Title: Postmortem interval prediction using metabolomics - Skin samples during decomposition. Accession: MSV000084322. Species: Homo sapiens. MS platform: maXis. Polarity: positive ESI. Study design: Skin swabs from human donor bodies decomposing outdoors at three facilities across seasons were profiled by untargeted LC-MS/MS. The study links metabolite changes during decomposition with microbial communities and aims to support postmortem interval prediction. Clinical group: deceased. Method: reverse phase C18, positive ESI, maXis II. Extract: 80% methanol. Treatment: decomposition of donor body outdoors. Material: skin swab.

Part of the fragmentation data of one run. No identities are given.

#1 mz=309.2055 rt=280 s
91.0578/21.6%
95.0906/15.1%
97.0205/14.8%
107.0851/19.1%
147.1194/18.6%
149.0966/20.0%
161.0942/15.6%
165.1261/16.4%
175.1130/62.0%
189.1076/15.9%
193.1251/22.4%
221.1061/15.8%
247.2101/14.9%
249.1482/26.4%
263.1973/31.2%
275.2085/35.3%
289.1793/32.5%
290.2045/26.7%
291.1949/100.0%
292.1995/35.0%
293.2057/54.8%
307.1885/33.2%

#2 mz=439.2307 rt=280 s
95.0833/15.6%
146.0806/5.2%
171.0779/5.0%
177.1143/4.6%
181.1250/4.8%
189.1077/5.4%
193.0830/5.4%
195.1005/7.2%
210.1541/4.4%
231.0632/7.2%
231.1273/4.4%
241.1639/4.6%
264.1553/5.3%
267.1089/5.4%
268.1671/4.6%
275.2001/5.8%
277.2175/7.8%
278.2048/4.9%
412.3322/4.5%
437.2421/20.1%
437.2813/6.3%
439.2258/100.0%

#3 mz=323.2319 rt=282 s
105.0701/17.2%
122.0691/16.5%
125.0789/32.1%
135.0756/15.4%
135.1169/16.5%
164.1013/18.0%
191.1095/16.7%
207.0988/20.6%
211.0603/18.2%
217.1447/18.8%
230.0635/19.3%
263.1088/15.7%
289.1751/34.4%
304.1974/16.5%
305.1776/32.9%
305.2133/37.5%
306.2142/24.7%
307.1965/25.2%
321.1733/18.2%
321.2013/24.9%
321.2326/35.0%
323.2338/100.0%

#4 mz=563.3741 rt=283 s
102.0483/3.5%
190.0786/3.5%
233.0394/3.5%
233.0822/4.7%
261.1147/7.3%
291.1285/3.1%
324.1912/3.3%
329.1432/4.7%
337.1053/5.3%
351.1854/9.6%
353.0782/3.5%
353.1157/3.3%
354.2418/5.1%
373.1911/3.6%
529.3193/3.8%
543.3229/3.6%
544.2698/4.3%
548.2648/3.8%
560.3243/4.2%
561.2827/4.7%
561.3242/10.1%
563.3759/100.0%

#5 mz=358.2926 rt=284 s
96.0868/18.4%
141.0941/19.2%
151.0737/18.8%
155.0849/11.7%
163.0807/14.6%
172.1364/15.1%
177.1566/14.1%
187.1311/14.4%
210.1320/16.3%
210.1488/14.7%
215.1257/14.4%
216.1211/15.4%
225.1088/30.0%
226.1107/12.8%
229.1638/14.4%
259.2057/14.1%
303.2083/14.6%
323.1760/15.5%
356.2436/33.3%
356.2890/31.9%
356.3169/27.1%
358.2935/100.0%

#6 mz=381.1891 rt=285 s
83.0526/13.5%
89.1168/13.7%
107.0889/19.2%
148.0620/30.8%
149.0923/17.1%
187.1165/13.3%
209.1520/12.5%
225.1051/20.0%
237.1112/21.9%
249.1197/17.9%
261.0980/13.7%
283.1173/24.0%
284.1208/14.0%
284.1700/12.5%
294.1870/12.9%
295.2107/15.0%
335.2235/18.3%
365.2326/15.4%
379.1762/21.5%
379.2015/30.2%
379.2415/50.0%
381.1880/100.0%

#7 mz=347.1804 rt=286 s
93.0688/16.4%
95.0784/24.7%
101.0805/17.2%
105.0391/15.4%
135.1045/25.5%
137.1024/15.9%
156.0674/17.4%
164.0750/20.1%
179.1053/14.1%
181.1168/14.8%
215.0987/15.1%
230.1786/14.6%
253.1584/19.5%
274.1936/21.1%
279.0661/20.6%
317.1358/16.9%
328.2165/21.6%
330.1794/15.1%
330.2390/20.6%
345.1662/23.4%
345.2425/19.0%
347.1818/100.0%

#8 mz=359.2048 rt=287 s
99.0429/26.3%
127.0960/29.7%
140.0834/23.9%
143.0779/23.2%
153.0935/45.3%
163.0743/100.0%
168.0899/23.6%
171.1017/58.7%
173.1152/29.4%
187.1420/22.9%
189.1062/53.2%
242.1733/36.1%
243.1328/26.9%
275.1978/24.2%
323.1785/25.7%
323.2204/34.9%
326.2720/30.6%
341.1896/58.1%
343.2284/29.7%
352.1840/23.2%
357.2039/31.2%
359.2012/44.7%

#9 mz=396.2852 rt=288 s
105.0724/3.3%
156.1298/2.7%
158.1525/1.8%
179.1585/1.8%
193.0780/2.0%
195.0998/2.3%
212.1785/1.8%
212.2044/2.1%
240.2404/1.7%
264.0815/1.7%
273.0995/1.7%
274.2130/4.4%
277.1994/1.8%
295.2116/1.8%
321.2053/2.2%
325.1842/2.1%
334.2460/2.1%
365.1903/2.6%
380.2645/2.1%
394.2355/2.1%
394.2713/2.9%
396.2878/100.0%

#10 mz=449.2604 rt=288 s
84.0466/10.2%
97.0687/10.1%
101.0439/7.9%
121.0374/9.1%
183.0955/8.9%
196.0901/7.2%
222.1110/7.2%
232.1936/8.0%
273.1407/7.4%
314.1651/7.5%
330.2461/7.5%
334.2182/7.3%
346.2223/8.0%
389.1948/7.5%
413.2084/8.4%
431.2501/26.0%
432.2065/7.7%
432.2583/10.5%
447.2287/8.9%
447.2484/8.0%
447.2865/7.5%
449.2593/100.0%

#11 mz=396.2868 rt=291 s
95.0853/2.3%
97.1067/2.1%
105.0678/4.7%
177.1172/1.9%
215.0564/2.3%
225.1095/2.3%
225.1449/2.1%
247.0894/2.4%
261.2315/2.0%
274.2190/3.3%
278.2381/1.9%
292.2264/2.0%
293.1951/2.0%
309.1647/2.3%
311.2226/2.0%
334.1910/2.0%
351.2363/2.3%
364.2160/1.9%
367.1745/2.0%
376.2296/2.2%
394.2233/1.9%
396.2868/100.0%

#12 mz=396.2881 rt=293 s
98.1008/5.0%
105.0635/6.4%
123.1202/4.2%
165.0957/5.8%
170.1501/8.9%
189.1098/6.8%
226.2160/4.2%
237.1180/5.6%
274.2138/4.7%
279.1607/7.7%
293.2038/11.2%
300.1852/4.4%
353.2000/5.7%
359.2315/4.1%
367.1804/4.9%
372.2217/5.5%
376.2026/5.9%
377.1638/4.4%
379.2109/4.2%
394.2162/5.8%
394.2637/5.3%
396.2855/100.0%

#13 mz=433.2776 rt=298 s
109.1046/7.1%
126.0212/5.9%
127.1114/5.9%
137.0486/29.0%
158.0948/7.4%
173.0940/5.7%
177.1286/5.7%
184.0673/6.1%
215.1894/6.0%
230.1088/5.8%
251.1319/7.1%
276.1509/8.8%
291.1435/9.2%
293.1271/6.0%
309.1299/5.8%
317.1885/6.4%
333.1953/8.4%
414.2734/7.8%
415.2556/12.1%
431.1823/9.3%
431.2094/9.9%
433.2756/100.0%

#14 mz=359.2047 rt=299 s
111.0353/30.1%
121.0983/30.5%
125.1010/50.3%
135.0727/29.4%
153.0910/45.0%
163.0753/80.5%
165.1275/34.4%
197.1221/30.5%
209.1515/42.6%
227.1910/29.1%
247.0770/31.6%
279.2303/33.7%
293.1978/33.7%
297.2170/27.3%
321.2019/48.2%
321.2429/49.3%
322.2570/33.0%
340.2540/49.3%
341.1917/100.0%
342.2017/53.2%
357.1814/53.2%
359.2030/36.5%

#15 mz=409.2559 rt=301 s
115.0791/3.2%
125.1010/4.4%
130.0510/4.1%
148.0613/9.7%
169.1019/3.5%
173.0801/3.8%
223.1407/4.5%
234.1394/4.1%
260.1190/3.3%
261.2155/4.0%
266.2138/3.7%
277.2171/3.4%
279.1359/3.9%
291.1803/4.1%
295.1422/3.5%
309.1624/4.6%
321.1678/3.5%
334.2065/3.4%
334.2972/3.3%
407.2119/5.8%
407.2422/8.3%
409.2560/100.0%

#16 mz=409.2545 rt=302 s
100.9907/6.2%
105.0677/9.8%
148.0556/10.9%
149.0305/6.4%
173.1079/6.7%
178.1139/6.4%
204.1068/6.5%
261.1064/10.4%
267.1092/8.4%
278.2292/6.8%
285.2148/7.3%
309.1647/8.6%
335.1875/9.8%
336.1860/7.0%
363.2076/6.9%
368.1306/6.9%
389.2179/11.3%
391.3185/6.4%
392.2668/9.3%
407.2425/22.8%
407.3160/12.1%
409.2499/100.0%

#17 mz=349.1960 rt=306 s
95.0845/3.0%
107.0500/2.8%
135.1132/3.0%
201.1233/2.8%
219.0434/2.8%
235.1022/3.2%
247.1319/4.3%
248.1196/2.9%
261.1531/3.6%
275.0269/3.0%
275.1225/93.5%
275.2043/4.2%
276.0763/3.8%
276.1256/9.0%
277.1331/3.7%
279.2245/3.8%
292.1191/2.9%
331.1872/7.0%
332.1938/3.7%
333.1967/3.8%
347.1793/3.4%
349.1966/100.0%

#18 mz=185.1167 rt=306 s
85.0279/9.7%
85.0765/12.0%
95.0897/10.5%
121.1005/12.0%
123.1191/13.1%
125.1044/19.7%
139.1122/25.4%
140.1187/10.5%
149.1019/17.4%
152.0647/9.2%
155.1098/12.3%
166.1268/17.4%
167.0834/13.6%
169.1155/10.5%
185.1197/100.0%

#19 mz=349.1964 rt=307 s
95.0885/3.9%
175.0826/3.9%
176.1019/4.4%
185.1261/3.4%
203.1038/24.7%
204.0649/3.7%
205.1179/4.6%
219.0971/3.1%
220.1160/3.1%
233.1096/10.2%
275.1238/21.9%
276.1336/4.3%
277.1240/3.8%
277.1548/3.2%
291.1646/3.3%
312.1845/3.4%
331.1800/5.3%
333.2035/3.6%
347.1438/3.4%
347.1855/6.9%
347.2667/3.4%
349.1936/100.0%

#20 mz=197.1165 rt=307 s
81.0345/11.3%
91.0508/10.6%
92.0615/15.3%
95.0497/14.6%
96.0917/10.3%
105.0322/14.1%
117.0627/13.6%
135.0805/10.8%
143.0938/14.1%
150.1376/12.8%
153.9065/3.8%
179.0412/18.1%
179.1073/32.2%
180.1112/15.1%
180.1356/15.3%
190.9769/11.3%
197.1149/100.0%

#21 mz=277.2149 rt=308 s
95.0854/99.5%
99.0850/40.8%
107.0835/63.3%
121.0845/45.6%
121.1094/58.0%
127.1109/46.8%
136.1213/70.4%
149.1247/39.1%
153.0921/40.2%
161.1277/79.3%
165.1514/54.4%
171.1162/66.9%
173.1248/47.3%
177.1211/52.7%
193.1242/46.8%
199.1474/48.6%
221.1583/40.2%
231.1857/39.1%
234.1822/100.0%
237.1392/41.4%
241.1993/61.5%
259.2096/77.0%

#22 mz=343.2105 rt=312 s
95.0850/21.3%
99.0826/8.8%
105.0341/27.0%
137.0935/18.6%
153.1009/10.7%
155.1022/24.3%
163.0760/100.0%
164.0757/17.5%
165.0937/13.6%
173.1216/11.9%
189.1090/20.0%
191.1116/8.9%
201.0706/8.7%
201.1128/20.3%
279.2279/17.5%
280.2655/9.8%
296.2550/10.4%
309.2020/9.0%
324.2357/18.1%
324.2591/21.4%
325.2105/9.7%
341.1974/9.1%

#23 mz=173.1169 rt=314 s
83.0859/9.7%
95.0870/2.4%
109.1004/51.1%
110.1048/6.6%
119.0770/9.6%
137.0891/10.8%
155.1053/37.2%
157.1223/5.3%
173.1148/100.0%

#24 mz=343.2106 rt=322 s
91.0553/11.2%
93.0723/11.1%
105.0336/21.6%
109.1040/17.4%
125.0968/48.3%
133.0977/19.8%
151.1104/28.4%
155.1067/27.3%
163.0368/12.0%
163.0746/100.0%
164.0762/15.6%
169.1218/33.3%
170.1196/11.8%
173.1156/57.4%
179.1025/9.7%
189.1088/11.9%
215.1276/72.9%
227.1275/48.7%
229.1390/16.8%
324.2557/10.1%
325.1966/48.3%
325.2413/10.8%

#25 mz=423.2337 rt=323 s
84.0237/10.9%
102.0544/20.9%
151.1015/10.2%
161.1287/11.5%
168.1055/9.9%
175.1560/10.7%
177.1227/10.6%
180.9904/14.0%
195.1391/14.2%
217.1874/12.6%
237.0495/10.3%
249.1828/12.5%
253.1443/20.5%
267.1974/10.3%
269.1381/17.3%
277.2198/35.4%
278.2153/11.1%
281.1356/11.1%
295.2225/17.3%
421.2355/9.9%
421.3025/14.7%
423.2356/100.0%

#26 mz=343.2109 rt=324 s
105.0335/58.3%
107.0869/9.8%
109.1058/14.2%
125.0972/45.0%
133.1027/33.8%
149.0617/34.5%
151.1120/28.3%
152.1081/12.2%
155.1103/13.3%
163.0732/42.7%
164.0807/10.1%
169.1224/28.7%
173.1183/52.5%
174.1192/11.2%
197.1151/18.8%
215.1279/100.0%
216.1285/18.1%
238.9988/13.5%
283.0267/37.7%
284.0199/12.0%
285.0305/8.6%
325.1938/15.6%

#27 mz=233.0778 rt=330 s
95.0843/4.9%
138.0741/3.0%
163.1480/3.5%
173.0672/3.9%
183.0117/3.6%
191.1655/3.1%
214.1796/3.0%
217.1783/5.1%
233.0772/100.0%

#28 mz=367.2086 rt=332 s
95.0073/5.7%
175.1158/4.3%
183.0980/8.4%
193.0880/5.7%
195.0962/8.5%
207.0993/100.0%
208.0837/4.4%
208.1051/6.4%
214.1161/4.6%
221.0896/6.0%
221.1142/21.8%
241.0879/4.3%
242.1141/4.5%
250.1228/5.6%
255.1189/5.8%
291.1923/6.8%
325.1505/4.8%
349.2290/11.5%
350.2449/4.2%
365.0657/5.1%
365.1337/85.9%
365.2164/16.5%

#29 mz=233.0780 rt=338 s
93.0663/3.7%
95.0840/6.8%
101.0252/16.7%
107.0825/4.5%
120.0248/4.4%
121.0936/4.8%
123.1148/2.5%
135.1149/4.7%
158.0695/2.1%
158.0896/5.4%
161.1120/3.9%
174.1224/3.0%
179.1425/4.0%
191.1469/4.4%
217.1685/2.8%
217.1926/4.7%
233.0755/100.0%

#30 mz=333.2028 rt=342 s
96.0864/3.1%
107.0851/5.9%
109.0945/4.3%
111.1165/3.2%
119.0820/3.7%
134.1027/3.2%
149.0577/52.0%
150.0665/7.2%
156.1041/3.8%
165.0765/2.7%
192.0327/2.7%
263.2399/3.1%
279.2327/2.8%
289.1364/3.1%
291.1454/4.5%
291.1860/5.4%
297.2379/7.8%
309.1846/3.1%
313.1653/2.7%
315.1171/4.0%
331.1958/5.4%
333.2017/100.0%

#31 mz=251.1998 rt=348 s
80.0602/21.4%
93.0691/16.8%
97.0991/15.0%
107.0925/14.1%
109.1046/33.4%
121.1032/27.0%
122.1060/16.8%
127.0972/14.1%
127.1155/15.9%
131.0913/13.4%
135.1151/14.7%
139.1152/60.2%
149.1318/25.1%
153.0767/19.8%
167.1042/20.7%
173.0767/13.8%
181.1517/15.4%
205.1431/25.6%
205.1897/100.0%
215.1798/28.6%
221.1796/13.8%
233.1776/33.9%

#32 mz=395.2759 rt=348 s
97.1038/1.8%
105.0364/1.7%
105.0690/1.8%
153.1353/1.7%
165.1690/1.8%
185.1293/2.1%
193.1240/1.7%
210.1608/2.0%
231.0580/2.8%
273.0922/2.2%
279.2248/6.2%
285.0885/2.1%
295.1799/1.7%
303.2265/3.9%
304.2228/1.8%
359.2135/1.9%
375.2444/2.0%
393.0623/2.0%
393.1241/4.1%
393.2337/2.9%
393.2625/5.0%
395.2726/100.0%

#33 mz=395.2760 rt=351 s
99.0763/4.1%
105.0648/5.3%
135.1164/4.0%
195.1307/3.3%
207.2173/3.4%
215.1520/3.3%
224.1604/3.3%
239.1291/7.1%
261.2232/4.4%
278.2215/5.7%
279.1710/3.2%
279.2365/11.6%
286.1810/3.1%
295.2088/3.8%
330.2438/3.1%
333.2563/3.2%
349.2539/3.5%
359.2924/6.4%
377.2868/3.5%
379.2917/3.1%
393.2402/15.0%
395.2773/100.0%

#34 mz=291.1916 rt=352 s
92.0599/1.0%
111.0714/1.4%
121.0673/1.7%
135.0611/1.0%
141.0704/1.3%
151.1151/1.0%
155.1041/1.0%
158.1017/1.2%
173.1352/1.3%
179.7947/1.0%
189.1010/1.1%
191.1423/1.0%
193.0873/1.4%
205.1190/1.2%
223.1272/1.2%
257.8651/0.9%
271.1713/1.0%
273.1904/2.0%
275.1975/2.9%
276.0845/1.1%
289.1346/1.0%
291.1914/100.0%

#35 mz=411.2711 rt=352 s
140.0346/3.6%
145.1004/3.3%
169.0487/8.2%
224.2093/3.5%
225.1131/4.1%
253.1436/3.4%
265.1485/3.2%
270.1760/3.0%
278.2075/3.4%
283.1566/5.0%
291.1305/2.9%
295.1495/88.1%
295.2318/3.1%
296.1587/17.5%
309.1630/4.5%
391.1974/2.9%
393.2531/8.5%
394.2169/3.2%
394.2593/3.5%
394.2988/3.4%
409.2505/5.1%
411.2686/100.0%

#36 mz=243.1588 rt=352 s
83.0901/5.0%
95.0821/3.0%
101.0756/3.7%
107.0913/5.4%
109.1038/4.1%
123.1157/10.6%
151.1147/3.5%
165.1591/3.8%
168.1138/3.4%
169.1226/7.5%
179.1865/4.7%
181.0968/4.9%
183.1744/11.5%
184.1759/7.7%
187.1266/9.7%
188.1321/4.0%
189.1648/5.5%
200.0326/5.6%
207.1341/3.0%
224.1306/3.9%
224.1727/3.7%
243.1578/100.0%

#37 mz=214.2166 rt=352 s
85.1032/7.5%
88.1105/5.9%
98.1018/5.4%
109.0840/1.9%
110.9844/6.1%
123.1118/5.7%
125.0917/5.7%
133.0700/5.1%
145.1029/7.1%
149.1359/5.1%
153.0865/5.8%
156.9909/5.6%
159.0957/4.4%
166.9890/6.6%
167.1432/5.9%
172.1209/4.8%
173.1275/6.2%
177.1106/6.2%
195.1325/13.4%
197.1270/6.2%
214.2151/100.0%

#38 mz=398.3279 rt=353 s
86.0357/7.0%
86.0570/8.3%
93.0691/8.5%
100.0728/18.8%
120.0721/10.9%
141.0817/14.8%
144.1096/9.5%
147.1125/7.8%
152.1192/7.4%
179.1469/7.7%
189.1793/8.2%
195.1270/9.5%
219.0944/7.9%
224.2101/8.3%
234.1116/7.2%
280.2300/8.8%
296.2864/13.9%
325.1146/8.4%
380.1885/7.3%
396.2334/22.5%
396.2827/35.7%
398.3308/100.0%

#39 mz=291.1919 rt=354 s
97.0671/1.7%
127.0999/2.1%
128.1081/2.0%
133.0869/1.7%
141.1192/1.7%
145.0371/1.6%
145.0865/1.7%
147.0898/1.6%
149.0578/1.7%
150.1025/2.0%
163.1128/2.0%
173.1239/1.6%
177.1063/1.9%
177.1243/2.2%
178.1535/1.6%
191.1070/2.1%
219.1334/1.8%
237.1653/2.0%
263.0833/2.1%
275.2043/5.5%
285.1371/1.7%
291.1910/100.0%

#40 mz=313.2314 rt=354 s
105.0291/4.4%
109.1044/4.8%
139.0763/4.3%
141.1263/9.5%
149.0286/5.5%
149.0596/100.0%
155.1076/12.0%
169.1236/4.1%
173.1231/3.9%
183.1360/4.7%
189.1087/5.4%
247.2047/7.6%
248.2062/5.0%
249.2150/4.4%
254.2886/5.4%
276.2037/4.0%
277.2140/8.6%
279.2262/11.9%
293.2113/6.5%
295.2216/23.1%
297.2413/5.9%
311.2149/5.0%

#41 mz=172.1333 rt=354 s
91.0479/19.4%
99.8673/5.3%
109.1075/27.1%
125.0929/15.6%
126.0982/11.7%
130.1229/14.4%
135.1161/15.8%
155.1019/29.5%
172.1304/100.0%

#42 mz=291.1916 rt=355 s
95.0542/2.8%
117.0731/3.1%
123.0790/2.6%
131.0878/3.8%
135.0881/2.7%
159.0945/2.7%
163.0977/3.6%
173.1006/2.9%
173.1375/3.3%
176.1165/2.6%
177.1127/3.1%
179.0967/2.5%
193.1270/2.6%
193.1624/2.7%
205.0719/2.9%
246.1825/2.6%
247.2059/11.6%
257.1804/3.0%
265.2083/2.6%
273.9391/2.7%
275.1989/7.5%
291.1915/100.0%

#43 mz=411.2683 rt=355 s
156.0376/3.3%
169.0474/22.6%
170.0560/2.8%
183.0233/2.6%
183.0612/7.2%
188.0329/8.0%
197.0831/3.3%
224.2058/4.4%
225.0771/2.9%
241.1070/6.5%
247.1684/3.1%
255.1282/5.2%
256.1200/2.7%
258.1081/3.1%
281.1039/3.6%
281.1415/9.5%
295.1496/13.1%
296.1515/2.7%
393.2643/3.4%
394.2915/2.6%
409.2658/6.6%
411.2712/100.0%

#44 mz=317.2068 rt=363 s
91.0552/0.5%
105.0334/2.5%
111.0994/0.6%
141.1229/0.6%
149.0282/1.5%
149.0593/21.1%
150.0594/2.6%
151.0701/0.8%
151.1503/0.5%
174.0949/0.6%
179.1511/0.5%
197.1546/0.5%
246.2264/0.6%
263.2215/0.6%
263.2395/0.6%
266.7057/0.5%
315.2403/0.5%
317.2059/100.0%

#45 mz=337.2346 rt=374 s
89.0693/2.7%
109.1012/2.9%
163.1404/2.6%
165.0865/3.5%
169.1157/2.9%
209.1084/3.0%
221.1140/72.4%
222.1169/15.7%
223.1179/2.9%
235.1324/13.0%
243.0829/2.5%
245.2233/3.9%
261.2167/6.4%
263.2384/5.1%
279.2255/5.7%
319.2052/8.3%
320.2455/2.9%
321.2615/5.5%
335.2132/6.0%
335.2588/2.5%
335.3242/3.2%
337.2314/100.0%

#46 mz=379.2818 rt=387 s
86.0525/5.1%
96.9805/3.6%
124.0425/4.2%
129.0776/3.4%
173.0900/4.7%
195.1156/7.5%
221.1314/6.2%
262.2231/3.5%
265.2416/3.4%
276.2437/4.8%
277.2123/6.4%
279.1908/3.5%
319.2659/5.2%
359.2317/5.0%
360.2686/3.8%
363.2996/6.6%
364.2181/3.5%
377.1774/3.6%
377.2108/3.5%
377.2486/9.4%
377.3039/11.7%
379.2820/100.0%

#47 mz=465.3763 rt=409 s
89.0625/11.7%
109.0999/15.0%
125.0932/20.6%
133.0839/61.8%
173.1202/16.7%
177.1105/43.1%
179.1369/9.7%
183.1969/9.7%
184.2103/9.1%
189.0911/13.7%
189.1152/29.8%
219.1467/11.0%
277.2154/26.5%
283.1691/100.0%
284.1747/12.4%
295.2284/21.2%
315.2949/12.7%
447.2945/11.3%
463.2541/12.5%
463.3026/31.0%
463.3325/17.7%
465.3720/55.0%

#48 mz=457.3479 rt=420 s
139.1136/2.0%
168.1395/1.4%
189.1081/1.7%
213.1103/1.8%
231.1500/1.5%
247.1927/1.9%
251.1701/1.4%
297.2514/1.6%
298.2475/2.9%
298.2771/15.1%
299.2721/1.7%
327.1766/1.5%
341.2719/1.4%
410.3378/1.6%
438.3421/2.1%
441.3220/1.7%
454.3173/1.4%
454.3646/1.9%
454.7819/1.4%
455.3335/3.9%
455.4063/1.6%
457.3451/100.0%

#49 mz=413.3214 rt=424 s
95.0880/3.9%
121.0986/5.2%
122.0934/4.0%
130.0510/4.1%
148.0593/14.4%
153.1287/3.8%
189.1205/5.2%
193.1258/4.7%
243.1680/4.2%
245.2359/3.8%
265.2537/5.9%
277.2195/4.4%
293.2105/5.9%
295.2242/4.1%
377.2923/4.5%
393.2608/4.7%
393.3516/5.9%
394.3582/4.0%
396.3189/4.1%
411.3061/10.9%
411.3588/22.1%
413.3211/100.0%

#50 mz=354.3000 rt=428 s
90.0538/77.6%
95.0860/98.6%
100.0567/37.1%
127.0714/44.7%
143.0937/50.3%
145.0914/48.2%
155.1092/48.9%
157.1132/55.9%
170.9932/40.6%
195.1398/60.8%
225.0292/44.7%
225.0770/47.5%
261.2083/46.9%
263.2399/36.3%
277.2147/76.2%
289.1778/45.4%
295.1363/42.6%
317.1993/41.2%
336.1253/40.6%
336.3208/100.0%
338.3446/39.9%
352.2429/59.4%

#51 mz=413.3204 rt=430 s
99.0806/7.8%
109.0971/4.5%
119.0873/4.9%
125.0955/3.9%
130.0528/7.8%
135.1216/4.1%
148.0606/17.7%
149.0652/4.5%
149.1324/5.2%
155.1071/6.2%
173.1170/14.5%
177.1273/5.8%
179.1432/5.5%
189.1059/15.1%
195.1233/8.5%
199.1357/4.6%
277.2150/27.1%
295.2098/5.8%
295.2342/7.1%
411.3062/5.8%
411.3603/19.1%
413.3214/100.0%

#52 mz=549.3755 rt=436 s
108.0928/3.3%
128.1033/3.6%
195.1576/3.2%
207.0882/4.9%
251.1438/4.0%
251.1938/3.1%
266.1427/3.2%
271.1570/4.4%
295.2289/3.1%
320.2133/4.9%
322.2788/4.1%
337.1090/5.1%
389.2904/3.9%
530.4086/3.1%
531.3679/4.7%
532.3748/5.4%
533.3678/4.7%
546.3510/6.2%
546.3990/17.3%
547.3535/48.8%
547.4642/4.2%
549.3746/100.0%

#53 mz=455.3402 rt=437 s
95.0846/7.5%
125.0984/8.0%
155.1091/7.4%
159.1031/8.9%
168.1288/7.1%
189.1119/15.2%
195.1392/6.5%
203.1486/6.4%
213.1610/6.5%
263.2335/7.0%
265.2521/7.2%
277.2140/11.0%
279.2285/6.2%
295.2308/12.3%
421.3359/14.9%
437.3045/7.7%
437.3378/12.0%
438.3625/6.6%
439.2987/6.4%
439.3605/17.3%
453.3056/13.3%
455.3469/100.0%

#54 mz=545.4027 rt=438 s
159.0833/1.7%
167.1102/2.3%
209.1638/1.4%
229.1478/3.4%
246.1775/1.3%
263.0948/1.3%
267.1176/1.9%
267.1617/2.0%
272.2763/1.4%
288.1734/1.4%
293.2137/1.4%
299.2556/1.7%
307.2596/2.2%
337.1153/1.3%
343.2101/1.3%
375.2422/1.7%
417.3616/1.3%
484.3329/1.6%
507.3713/2.0%
542.3239/1.6%
543.3749/2.3%
545.4029/100.0%

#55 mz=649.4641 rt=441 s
195.0979/17.0%
207.0986/83.9%
209.1132/30.2%
221.1163/27.7%
234.1186/21.4%
247.1336/12.2%
251.1245/95.9%
252.1282/17.9%
281.1352/17.2%
293.2172/12.8%
319.2233/31.2%
321.2403/40.1%
335.2165/15.4%
337.1035/52.4%
338.1035/11.9%
351.2139/50.6%
353.2307/11.4%
395.2413/10.8%
477.3271/10.4%
646.4243/13.1%
647.4354/37.4%
649.4633/100.0%

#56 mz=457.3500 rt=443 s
83.0891/13.3%
94.0777/13.3%
124.0627/14.1%
169.1218/14.9%
171.0940/12.5%
175.1131/15.2%
177.0935/13.5%
177.1646/12.3%
206.0057/12.7%
212.1466/14.1%
243.1800/14.9%
278.2227/15.2%
281.2447/14.3%
284.1665/13.5%
293.1587/13.1%
297.2464/13.5%
379.9680/13.7%
405.8853/15.8%
437.3383/13.3%
439.4296/13.1%
455.3340/38.8%
457.3567/100.0%

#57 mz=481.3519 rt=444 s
116.0728/33.5%
123.0801/18.7%
125.0954/21.6%
161.1220/13.3%
167.0693/13.5%
168.1363/22.0%
183.1026/27.4%
189.1083/37.2%
202.1556/13.3%
213.1458/13.1%
221.1110/29.8%
237.2268/15.6%
277.2101/26.7%
279.2141/13.2%
293.2086/12.4%
295.2223/13.3%
311.1786/15.0%
325.1945/15.7%
337.2344/16.3%
479.2614/32.9%
479.3325/47.3%
481.3513/100.0%

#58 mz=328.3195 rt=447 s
109.0666/16.2%
109.1012/17.9%
139.1069/17.1%
149.0581/22.4%
153.0975/14.0%
155.1109/15.4%
157.1304/12.0%
173.1145/16.5%
199.0121/15.4%
217.0405/15.1%
243.0983/12.6%
243.1409/14.0%
266.0988/15.1%
266.1803/18.2%
270.2808/13.2%
271.2013/18.5%
293.2014/12.6%
293.2267/18.2%
305.0566/13.4%
309.1751/16.2%
326.2000/33.6%
328.3147/100.0%

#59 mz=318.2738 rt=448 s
105.0308/2.3%
107.0288/2.1%
149.0568/2.4%
150.0532/0.5%
150.0691/1.9%
185.0970/2.7%
215.1706/2.2%
229.0165/2.1%
245.2263/3.4%
258.0880/1.6%
299.2483/2.0%
318.2729/100.0%

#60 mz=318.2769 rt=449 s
106.0320/8.3%
108.0900/5.4%
109.1156/3.7%
133.0884/5.0%
149.0594/3.8%
150.0525/9.4%
152.0780/7.6%
161.1408/5.3%
173.1145/9.2%
190.1449/1.7%
219.1225/5.3%
249.8808/2.9%
254.1083/5.4%
298.3036/4.8%
314.8779/9.8%
318.2773/100.0%

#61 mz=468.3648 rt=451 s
95.0854/28.2%
128.1543/21.7%
154.1177/61.4%
155.1068/44.5%
159.0996/32.5%
165.1251/21.9%
173.1179/28.2%
173.1354/18.1%
184.1345/26.6%
188.1252/100.0%
189.1127/37.0%
196.1425/28.4%
263.2480/21.7%
277.2160/73.6%
279.2318/24.6%
281.2535/22.1%
293.2058/82.6%
294.2153/18.7%
295.2283/33.2%
448.3733/21.0%
449.3597/28.2%
466.3284/26.0%

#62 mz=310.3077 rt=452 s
93.0693/5.3%
97.0825/2.3%
113.0938/2.9%
127.0780/3.3%
135.1194/3.0%
161.0704/2.8%
167.1055/2.5%
170.1555/2.8%
171.1187/2.3%
184.1713/3.3%
193.0899/3.1%
198.1843/5.2%
221.1133/2.5%
227.1933/2.7%
241.1467/2.6%
245.1986/3.1%
254.2524/2.5%
265.2151/3.3%
279.2332/2.6%
291.1926/6.0%
293.2132/11.8%
310.3094/100.0%

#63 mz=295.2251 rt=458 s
95.0483/15.1%
97.1043/14.6%
105.0706/26.3%
107.0751/18.0%
111.0673/14.8%
135.1251/15.7%
151.1088/19.2%
153.0896/27.4%
155.1100/18.0%
160.1224/16.7%
164.1089/15.3%
165.0912/14.8%
171.1185/25.1%
179.1435/14.6%
183.1377/37.7%
189.1121/50.2%
247.2399/19.4%
277.2128/80.4%
278.2158/33.3%
279.2297/53.0%
279.2668/15.3%
293.2103/100.0%
